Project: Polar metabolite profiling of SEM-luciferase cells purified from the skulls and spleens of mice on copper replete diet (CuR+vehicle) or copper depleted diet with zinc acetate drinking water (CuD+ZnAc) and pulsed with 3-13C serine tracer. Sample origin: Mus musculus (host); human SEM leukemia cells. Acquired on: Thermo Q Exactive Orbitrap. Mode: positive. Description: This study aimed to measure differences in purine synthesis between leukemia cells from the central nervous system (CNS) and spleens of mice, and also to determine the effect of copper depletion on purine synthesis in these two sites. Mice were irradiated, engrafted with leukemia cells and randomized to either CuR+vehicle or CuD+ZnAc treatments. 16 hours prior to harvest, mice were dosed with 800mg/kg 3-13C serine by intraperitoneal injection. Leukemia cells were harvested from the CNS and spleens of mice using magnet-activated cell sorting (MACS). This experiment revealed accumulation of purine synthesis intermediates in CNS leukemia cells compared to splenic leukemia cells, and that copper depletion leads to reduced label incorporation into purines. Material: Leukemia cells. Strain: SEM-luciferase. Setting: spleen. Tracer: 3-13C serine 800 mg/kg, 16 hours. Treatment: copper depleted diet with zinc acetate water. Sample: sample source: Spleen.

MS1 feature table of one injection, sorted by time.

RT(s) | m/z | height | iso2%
78 | 548.194 | 1.2e5 | -
78 | 142.086 | 1.0e5 | -
78 | 290.231 | 9.9e4 | -
78 | 312.114 | 9.1e4 | -
79 | 433.365 | 8.9e4 | -
79 | 433.306 | 8.7e4 | -
80 | 213.158 | 1.1e5 | -
80 | 102.091 | 9.3e4 | -
80 | 234.181 | 8.9e4 | -
82 | 250.172 | 4.4e5 | -
82 | 160.901 | 2.3e5 | -
82 | 385.159 | 2.0e5 | -
82 | 267.076 | 1.3e5 | -
82 | 377.307 | 1.2e5 | -
82 | 219.054 | 1.2e5 | -
82 | 135.080 | 1.1e5 | -
82 | 326.994 | 1.1e5 | -
82 | 277.190 | 1.1e5 | -
82 | 465.348 | 9.6e4 | -
82 | 290.874 | 8.9e4 | -
83 | 71.939 | 1.1e6 | -
83 | 71.938 | 9.7e5 | -
83 | 504.330 | 3.3e5 | -
83 | 326.364 | 2.8e5 | -
83 | 517.322 | 2.8e5 | -
83 | 298.335 | 2.8e5 | -
83 | 78.955 | 2.3e5 | -
83 | 527.401 | 1.4e5 | -
83 | 118.122 | 1.3e5 | -
83 | 376.299 | 1.2e5 | -
83 | 243.201 | 1.1e5 | -
83 | 326.291 | 1.1e5 | -
83 | 368.406 | 1.1e5 | -
83 | 502.214 | 1.0e5 | -
83 | 452.369 | 1.0e5 | -
83 | 163.075 | 1.0e5 | -
83 | 72.162 | 9.9e4 | -
83 | 299.150 | 9.9e4 | -
83 | 680.401 | 9.8e4 | -
83 | 647.352 | 9.5e4 | -
83 | 354.136 | 9.3e4 | -
83 | 173.136 | 9.2e4 | -
83 | 216.156 | 9.1e4 | -
83 | 230.243 | 9.0e4 | -
84 | 193.108 | 1.2e5 | -
84 | 155.092 | 1.1e5 | -
84 | 278.111 | 1.0e5 | -
84 | 196.132 | 9.7e4 | -
85 | 284.197 | 9.6e4 | -
85 | 129.065 | 9.0e4 | -
86 | 178.158 | 1.5e5 | -
86 | 152.034 | 1.2e5 | -
86 | 144.065 | 8.9e4 | -
86 | 236.160 | 8.8e4 | -
86 | 142.158 | 8.3e4 | -
87 | 128.118 | 8.3e5 | -
87 | 112.087 | 8.0e5 | -
87 | 126.102 | 7.4e5 | -
87 | 138.102 | 2.6e5 | -
87 | 99.091 | 1.6e5 | -
87 | 168.112 | 1.3e5 | -
87 | 139.097 | 1.2e5 | -
87 | 133.079 | 1.0e5 | -
87 | 154.122 | 9.8e4 | -
89 | 125.082 | 2.4e5 | -
89 | 74.098 | 1.2e5 | -
89 | 184.132 | 9.7e4 | -
89 | 374.344 | 8.6e4 | -
90 | 266.165 | 2.0e5 | -
93 | 458.281 | 1.3e5 | -
94 | 371.144 | 3.6e5 | -
94 | 408.286 | 2.3e5 | -
94 | 517.322 | 2.0e5 | -
94 | 270.308 | 1.6e5 | -
94 | 267.188 | 1.3e5 | -
94 | 448.207 | 1.3e5 | -
94 | 282.270 | 1.3e5 | -
94 | 277.190 | 1.0e5 | -
96 | 179.092 | 2.4e5 | -
96 | 230.135 | 1.8e5 | -
96 | 518.223 | 1.5e5 | -
99 | 429.264 | 4.0e5 | -
99 | 339.273 | 2.2e5 | -
99 | 675.643 | 2.1e5 | -
100 | 902.547 | 1.0e6 | -
100 | 840.544 | 1.0e6 | 15
100 | 834.495 | 7.5e5 | -
100 | 810.494 | 6.7e5 | -
100 | 577.484 | 6.5e5 | -
100 | 858.496 | 4.3e5 | -
100 | 784.480 | 3.9e5 | -
100 | 771.483 | 3.5e5 | -
100 | 832.480 | 3.5e5 | -
100 | 443.279 | 3.3e5 | -
100 | 786.494 | 3.2e5 | -
100 | 863.535 | 3.0e5 | -
100 | 862.529 | 2.9e5 | -
100 | 337.259 | 2.0e5 | -
100 | 599.469 | 1.9e5 | -
100 | 907.503 | 1.9e5 | -
